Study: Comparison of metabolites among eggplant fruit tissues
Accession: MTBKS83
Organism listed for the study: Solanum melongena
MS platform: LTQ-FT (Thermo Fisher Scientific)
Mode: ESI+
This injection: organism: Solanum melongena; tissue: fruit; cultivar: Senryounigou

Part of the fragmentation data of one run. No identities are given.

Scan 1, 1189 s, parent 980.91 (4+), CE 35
944.27 565
947.16 614
949.12 410
952.18 351
953.16 936
961.92 802
965.85 469
966.65 407
1170.34 345
1176.74 439
1177.67 351
1213.99 421
1219.97 405
1241.00 415
1246.74 606
1256.12 381
1260.99 486
1270.46 999

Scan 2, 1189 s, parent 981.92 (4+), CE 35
930.98 341
939.98 358
947.63 336
948.44 368
951.64 332
952.54 352
953.77 352
961.43 470
965.67 999
1176.61 754
1209.41 354
1220.20 461
1231.50 445
1247.12 414
1253.62 343
1265.11 522
1270.14 449
1271.01 494

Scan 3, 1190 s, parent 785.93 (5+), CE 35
762.13 171
767.51 224
769.44 172
770.89 196
772.54 276
920.56 223
925.34 325
935.19 244
942.34 170
944.60 227
948.25 264
948.89 665
949.66 248
952.50 300
953.22 999
953.88 437
959.30 240
960.03 231

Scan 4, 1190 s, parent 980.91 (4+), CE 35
944.58 999
948.05 586
951.62 759
952.52 485
959.70 639
962.34 487
965.71 439
1176.76 895
1219.02 558
1219.87 596
1231.57 482
1240.65 630
1246.72 554
1247.42 699
1256.12 605
1264.35 641
1269.84 688
1270.88 735

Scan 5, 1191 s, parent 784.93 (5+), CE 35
767.44 152
769.71 115
770.75 164
924.85 156
935.03 115
935.81 123
939.93 126
944.13 233
944.91 122
946.13 114
948.60 591
949.26 472
951.95 147
953.01 999
953.65 354
954.39 214
955.55 192
959.71 329

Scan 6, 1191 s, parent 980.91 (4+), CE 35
937.68 453
942.28 470
944.69 398
947.54 493
951.56 834
952.64 999
958.58 612
960.91 395
965.69 863
966.59 429
1176.59 971
1178.09 391
1246.61 821
1247.34 415
1262.45 450
1265.01 481
1270.01 692
1270.82 832

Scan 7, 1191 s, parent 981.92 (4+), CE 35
940.12 367
944.52 684
947.06 402
951.56 860
952.64 514
953.47 361
959.46 350
963.76 501
965.64 999
1176.61 840
1218.94 462
1246.40 372
1247.10 488
1253.86 355
1265.14 374
1268.53 384
1270.08 827
1271.11 775

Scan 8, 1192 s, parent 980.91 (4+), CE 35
946.99 546
947.93 383
951.51 469
952.18 393
953.18 607
960.95 395
961.86 737
966.28 446
1161.76 386
1176.57 848
1177.31 386
1240.88 373
1246.54 526
1258.59 417
1262.22 466
1264.05 395
1270.22 539
1271.02 999

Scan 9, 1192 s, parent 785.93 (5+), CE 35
767.90 132
769.20 192
770.43 105
772.67 254
925.57 130
931.52 106
938.50 150
941.41 176
945.38 149
947.36 110
948.70 763
949.54 155
951.97 229
953.02 999
953.78 518
955.14 132
959.37 248
960.17 220

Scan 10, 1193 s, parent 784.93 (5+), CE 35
763.12 160
769.00 152
772.59 171
925.10 133
925.82 104
930.76 112
935.48 109
941.68 119
944.22 239
945.13 118
948.82 719
949.85 124
951.97 109
953.31 999
954.42 199
955.42 109
959.67 257
960.34 168

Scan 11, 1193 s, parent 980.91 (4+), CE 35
935.03 376
944.47 531
945.34 373
947.46 739
949.54 346
951.73 464
959.29 408
961.71 441
965.68 536
1175.94 469
1176.65 442
1177.50 613
1219.30 410
1220.18 457
1240.88 563
1247.51 405
1264.83 999
1270.15 638

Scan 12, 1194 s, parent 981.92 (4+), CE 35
944.42 324
946.93 513
947.84 320
951.53 618
953.28 510
961.47 391
963.63 409
965.93 999
1176.32 551
1176.99 456
1213.48 350
1219.58 370
1240.26 326
1247.26 400
1262.26 483
1264.32 346
1265.36 388
1270.35 935

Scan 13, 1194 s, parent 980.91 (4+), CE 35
936.45 396
940.45 439
941.38 883
947.77 394
948.77 489
949.65 517
951.50 999
952.50 377
1138.48 471
1163.79 408
1177.28 403
1217.98 380
1240.94 377
1246.61 557
1247.33 558
1265.06 524
1270.60 561
1271.47 416

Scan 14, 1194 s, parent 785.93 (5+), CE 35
759.21 76
769.72 73
770.92 83
772.73 156
924.81 87
925.56 99
935.46 183
941.73 105
944.28 172
945.29 151
946.23 75
948.78 471
949.58 140
951.52 77
952.47 91
953.31 999
954.87 135
959.66 217

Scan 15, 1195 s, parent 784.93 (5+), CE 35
767.05 133
769.45 141
920.33 144
921.39 112
925.32 167
935.09 119
939.18 112
941.97 119
944.82 161
947.90 113
948.52 343
949.27 442
951.74 123
952.62 381
953.50 999
954.63 109
959.62 265
960.60 115

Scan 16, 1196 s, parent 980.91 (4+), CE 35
940.69 488
944.63 665
947.12 524
951.48 804
952.24 922
956.44 526
961.89 478
963.56 559
965.70 869
1177.09 756
1214.15 513
1219.82 646
1246.73 575
1253.10 593
1264.30 509
1265.14 701
1269.95 579
1270.82 999

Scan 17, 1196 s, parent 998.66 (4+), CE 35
939.86 532
965.27 769
966.19 520
970.27 458
972.57 971
976.28 596
977.17 659
978.03 438
981.45 731
983.08 404
1176.52 999
1213.71 425
1219.94 405
1263.08 539
1270.66 808
1288.45 863
1289.89 413
1294.48 480

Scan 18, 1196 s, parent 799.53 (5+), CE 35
776.71 103
783.49 188
784.86 112
928.93 136
938.80 153
948.69 153
952.52 105
953.24 176
961.64 127
963.57 222
965.92 285
966.88 697
970.46 429
971.23 999
972.66 229
973.45 147
976.69 186
977.59 222

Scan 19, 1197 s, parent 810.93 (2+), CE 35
665.94 220
666.76 104
680.07 872
681.04 224
722.46 153
723.08 90
727.57 66
736.39 999
737.13 862
738.10 79
788.11 294
793.49 94
1065.49 129
1066.60 97
1164.56 353
1165.62 195
1221.58 123
1222.60 89

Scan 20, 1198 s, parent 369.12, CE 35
145.13 55
177.11 999
178.12 29

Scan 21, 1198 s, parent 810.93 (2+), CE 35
665.91 127
666.66 62
679.88 367
680.61 368
722.39 108
723.22 82
727.70 66
736.66 999
737.67 124
787.93 77
788.60 86
793.26 73
1065.52 69
1066.43 48
1164.59 149
1165.61 79
1166.64 46
1221.69 87

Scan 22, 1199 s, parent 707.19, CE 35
297.21 23
323.13 324
324.26 24
341.14 140
469.16 60
497.16 190
514.98 999
516.18 42

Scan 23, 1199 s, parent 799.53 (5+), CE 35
772.31 130
776.37 190
783.28 111
784.13 97
785.10 169
938.01 125
942.87 230
953.24 156
956.39 93
962.34 271
963.78 193
966.37 476
967.30 282
970.83 999
971.84 285
972.84 177
977.05 300
977.94 117

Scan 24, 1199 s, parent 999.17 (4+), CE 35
940.09 574
959.14 611
965.36 523
966.96 495
971.94 898
972.63 879
973.59 607
976.67 868
977.50 685
979.01 999
1170.47 719
1176.85 544
1191.03 507
1213.31 823
1262.17 599
1270.20 770
1270.95 600
1294.69 738

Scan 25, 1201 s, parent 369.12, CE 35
145.05 56
177.05 999
178.08 28

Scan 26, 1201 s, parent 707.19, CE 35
297.28 21
323.20 356
341.12 166
469.11 61
497.13 192
514.99 999
516.01 32

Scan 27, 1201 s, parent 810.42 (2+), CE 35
666.13 162
680.07 641
681.00 143
722.34 107
723.08 76
727.61 59
736.63 999
737.48 154
738.11 70
788.08 169
788.97 52
793.29 58
794.06 49
1065.62 93
1164.56 210
1165.55 91
1166.56 49
1221.63 93

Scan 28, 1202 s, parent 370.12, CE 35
145.07 38
177.09 999
178.09 90

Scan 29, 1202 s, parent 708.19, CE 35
323.13 272
324.21 45
341.06 112
469.03 41
497.14 151
498.18 35
515.01 999
516.02 228

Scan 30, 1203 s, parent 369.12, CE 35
145.06 59
177.09 999
178.13 34

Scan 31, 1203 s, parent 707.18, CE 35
323.18 336
341.19 140
469.16 75
497.14 181
514.99 999
516.04 60

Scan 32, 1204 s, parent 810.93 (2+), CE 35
666.15 194
680.07 574
681.08 147
722.67 163
723.66 47
728.20 53
736.63 999
737.54 239
787.89 108
788.62 105
793.20 83
994.44 48
1065.51 65
1066.57 46
1164.62 179
1165.59 98
1221.69 108
1222.65 54

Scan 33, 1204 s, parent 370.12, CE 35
145.11 37
177.10 999
178.07 93

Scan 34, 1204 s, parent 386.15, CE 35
137.10 45
177.20 95
193.16 56
229.25 25
245.20 64
247.24 136
263.21 41
296.61 55
311.41 46
325.22 25
327.15 20
331.16 28
340.33 20
365.39 77
367.05 36
368.93 999
379.31 29

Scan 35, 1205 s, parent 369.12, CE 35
145.04 57
177.08 999
178.17 21

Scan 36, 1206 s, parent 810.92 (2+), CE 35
666.11 277
680.14 999
681.16 152
722.40 121
723.01 189
727.63 95
736.38 973
737.11 895
738.15 118
788.16 355
793.46 149
1065.58 159
1066.69 49
1164.56 304
1165.66 135
1166.58 53
1221.72 119
1222.62 79

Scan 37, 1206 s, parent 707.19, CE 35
297.15 36
323.14 325
324.14 51
341.17 98
353.21 22
469.05 68
497.13 228
515.00 999
516.09 61

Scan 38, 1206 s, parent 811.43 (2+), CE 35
666.15 178
680.01 607
681.12 128
722.67 109
723.61 36
727.72 52
736.68 999
737.60 196
788.09 122
789.07 46
793.45 58
1065.55 91
1066.62 46
1164.63 207
1165.56 110
1166.56 38
1221.55 67
1222.56 61

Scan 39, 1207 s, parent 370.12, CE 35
145.02 39
177.09 999
178.04 98

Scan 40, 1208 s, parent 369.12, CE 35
145.02 53
177.05 999
178.12 24

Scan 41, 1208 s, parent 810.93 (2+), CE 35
665.86 106
666.56 87
680.08 585
681.01 141
722.70 156
727.64 62
736.58 999
737.57 221
787.86 92
788.58 99
793.20 86
994.50 46
1065.50 80
1066.55 52
1164.56 220
1165.56 112
1221.69 90
1222.71 71

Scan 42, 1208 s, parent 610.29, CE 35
195.09 125
236.29 73
365.35 142
366.30 31
368.31 102
395.37 33
397.26 925
398.26 194
434.30 28
436.26 111
437.33 36
448.27 999
449.27 269
577.39 253
578.45 74
591.31 31
592.37 65
593.36 46

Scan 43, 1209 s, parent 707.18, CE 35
323.21 283
324.22 21
341.18 112
342.09 24
469.21 43
497.07 176
498.09 40
515.02 999
516.12 95

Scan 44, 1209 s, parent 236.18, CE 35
86.09 999
87.12 51

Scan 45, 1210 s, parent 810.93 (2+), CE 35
666.10 192
667.14 49
680.09 566
681.09 93
722.38 84
723.15 81
728.21 52
736.66 999
737.65 164
788.10 138
793.18 66
994.59 45
1065.55 86
1066.53 50
1164.58 184
1165.59 124
1221.65 100
1222.64 53

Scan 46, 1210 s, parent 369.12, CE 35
145.04 43
177.08 999
178.08 37

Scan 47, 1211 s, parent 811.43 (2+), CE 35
666.08 140
666.92 37
679.86 310
680.56 320
722.53 136
727.78 83
736.60 999
737.58 182
788.21 191
789.02 34
793.41 72
1065.51 78
1066.55 48
1164.56 142
1165.53 103
1166.61 36
1221.66 60
1222.63 72

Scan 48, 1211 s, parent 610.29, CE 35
195.08 177
236.18 83
365.23 163
366.21 57
368.20 125
395.44 35
396.59 81
397.30 999
398.26 228
399.33 36
434.21 35
436.18 134
448.28 954
449.29 224
577.30 251
578.34 70
591.34 49
592.26 40

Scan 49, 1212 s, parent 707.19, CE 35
323.04 331
341.17 127
387.96 21
469.06 72
497.13 161
515.01 999
516.11 62
688.71 21
689.71 26

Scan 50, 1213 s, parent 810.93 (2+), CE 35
666.14 216
667.02 110
680.02 880
681.04 177
722.65 241
727.67 135
736.38 999
737.08 946
737.99 85
788.15 221
793.50 117
994.58 119
1065.56 116
1066.59 102
1164.54 280
1165.56 190
1221.56 161
1222.56 93

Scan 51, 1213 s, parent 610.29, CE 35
174.20 36
195.00 151
236.23 75
365.25 129
366.38 44
368.24 139
395.32 33
397.22 999
398.26 283
434.28 40
436.32 150
448.21 965
449.27 235
450.27 36
577.38 250
578.31 55
591.32 69
592.36 48

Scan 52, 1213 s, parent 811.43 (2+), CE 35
666.15 214
680.10 988
681.08 239
722.44 128
723.06 205
727.81 109
736.42 826
737.08 999
738.17 62
788.14 292
793.27 129
1065.46 124
1066.46 79
1164.57 269
1165.67 250
1166.64 75
1221.70 135
1222.65 99

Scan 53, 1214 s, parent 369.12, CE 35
145.15 47
177.10 999
178.16 45

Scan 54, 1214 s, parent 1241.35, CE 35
405.27 21
415.16 43
433.12 32
579.13 86
607.18 31
625.15 999
626.27 255
787.07 334
788.17 49
917.18 35
1079.07 423
1080.18 227

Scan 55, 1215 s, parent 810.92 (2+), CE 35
666.10 249
667.17 57
680.07 567
681.05 140
722.72 231
727.72 67
736.62 999
737.61 213
788.60 88
793.22 91
994.53 72
1065.38 78
1066.41 58
1164.57 200
1165.59 148
1166.63 55
1221.63 126
1222.66 55

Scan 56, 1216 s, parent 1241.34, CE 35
359.10 22
387.18 40
415.11 33
579.22 93
580.27 27
625.21 999
626.24 200
787.05 378
788.17 81
918.28 23
1079.09 422
1080.20 182

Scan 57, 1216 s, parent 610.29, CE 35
195.17 175
236.31 68
365.29 154
366.47 31
368.27 126
369.27 29
397.24 999
398.29 222
413.37 30
436.26 111
437.36 39
448.28 974
449.31 186
450.42 37
577.38 185
578.29 81
591.33 36
592.44 42

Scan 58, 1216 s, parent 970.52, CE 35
952.48 999
953.53 486

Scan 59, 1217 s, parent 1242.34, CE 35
405.25 26
451.22 35
579.24 120
607.34 28
624.55 45
625.18 999
626.17 263
627.18 58
787.08 365
788.11 92
949.36 21
1079.09 538
1080.17 218
1081.14 54

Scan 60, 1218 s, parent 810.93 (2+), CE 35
666.09 171
666.94 44
680.07 612
681.07 132
722.67 168
723.56 43
727.71 67
736.66 999
737.58 230
788.17 194
789.14 63
793.62 60
994.42 54
1065.59 87
1164.56 215
1165.56 75
1221.58 88
1222.55 71

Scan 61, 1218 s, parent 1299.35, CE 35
387.32 25
431.16 63
463.13 25
655.15 134
656.29 28
665.29 21
683.17 999
684.12 208
845.04 165
846.11 26
1137.06 280
1138.00 85

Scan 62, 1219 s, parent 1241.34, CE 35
387.24 28
415.02 27
433.15 44
451.33 30
579.18 131
580.19 22
625.14 999
626.19 210
786.28 27
787.10 259
788.16 70
1079.14 362
1080.20 166

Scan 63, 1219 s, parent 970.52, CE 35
413.16 40
946.28 39
952.46 999
953.62 539

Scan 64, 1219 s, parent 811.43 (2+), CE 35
666.17 186
679.80 289
680.54 347
681.63 61
722.64 184
727.89 82
736.66 999
737.62 211
787.95 86
788.64 77
793.23 81
794.06 58
1065.49 80
1066.57 36
1164.59 174
1165.56 100
1221.57 72
1222.54 46

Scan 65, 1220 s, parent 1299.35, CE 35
387.14 45
403.29 23
431.16 48
609.35 35
623.15 22
637.17 28
655.24 143
656.18 28
665.15 21
683.09 999
684.17 173
845.05 167
846.09 42
975.03 25
1137.06 291
1138.08 111

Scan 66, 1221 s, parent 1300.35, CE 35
387.30 22
431.06 56
463.06 25
623.12 26
637.19 40
655.16 126
656.16 45
683.18 999
684.15 262
685.22 31
844.96 176
846.06 52
1137.06 301
1138.05 132

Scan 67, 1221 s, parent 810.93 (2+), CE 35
666.17 249
680.09 686
681.13 95
722.70 143
723.61 52
727.69 62
736.63 999
737.58 214
788.18 198
789.04 60
793.17 114
994.41 67
1065.50 88
1066.48 67
1164.51 186
1165.60 122
1221.59 73
1222.62 92

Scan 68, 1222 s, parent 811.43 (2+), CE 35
666.06 156
666.91 54
679.87 349
680.54 323
681.57 54
722.43 104
723.11 111
727.84 77
736.63 999
737.60 208
788.24 196
793.21 64
994.32 42
1065.55 75
1164.57 185
1165.58 140
1221.60 100
1222.64 60

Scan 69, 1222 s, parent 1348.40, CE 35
683.22 96
845.08 69
1137.11 132
1299.02 999
1300.28 29

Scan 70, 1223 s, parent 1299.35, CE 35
387.22 22
431.22 56
463.20 23
577.34 22
609.25 30
623.14 20
637.19 24
655.17 124
656.22 25
665.25 20
683.14 999
684.15 167
845.09 164
846.13 38
1137.13 308
1138.13 95

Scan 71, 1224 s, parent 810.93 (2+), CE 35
665.87 173
666.59 202
680.09 999
680.98 210
722.66 218
723.66 74
736.43 951
737.05 871
788.10 234
792.92 77
994.50 99
1065.44 144
1066.61 83
1164.53 272
1165.52 220
1166.65 93
1221.59 169
1222.61 123

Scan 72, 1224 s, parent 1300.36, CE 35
387.20 23
431.24 70
459.20 20
463.05 23
609.15 21
637.23 34
655.18 124
656.33 24
683.20 999
684.19 244
685.19 41
845.05 136
846.08 51
1137.07 286
1138.12 128
1139.10 22

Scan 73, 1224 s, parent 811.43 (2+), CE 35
665.86 92
666.58 101
679.78 347
680.55 348
681.57 56
722.75 162
723.67 46
727.65 77
736.62 999
737.52 235
788.33 187
793.18 98
1065.45 101
1066.54 52
1164.59 191
1165.55 116
1221.63 85
1222.55 54

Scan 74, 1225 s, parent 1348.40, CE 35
683.17 100
845.16 43
1137.19 125
1299.02 999
1300.01 38
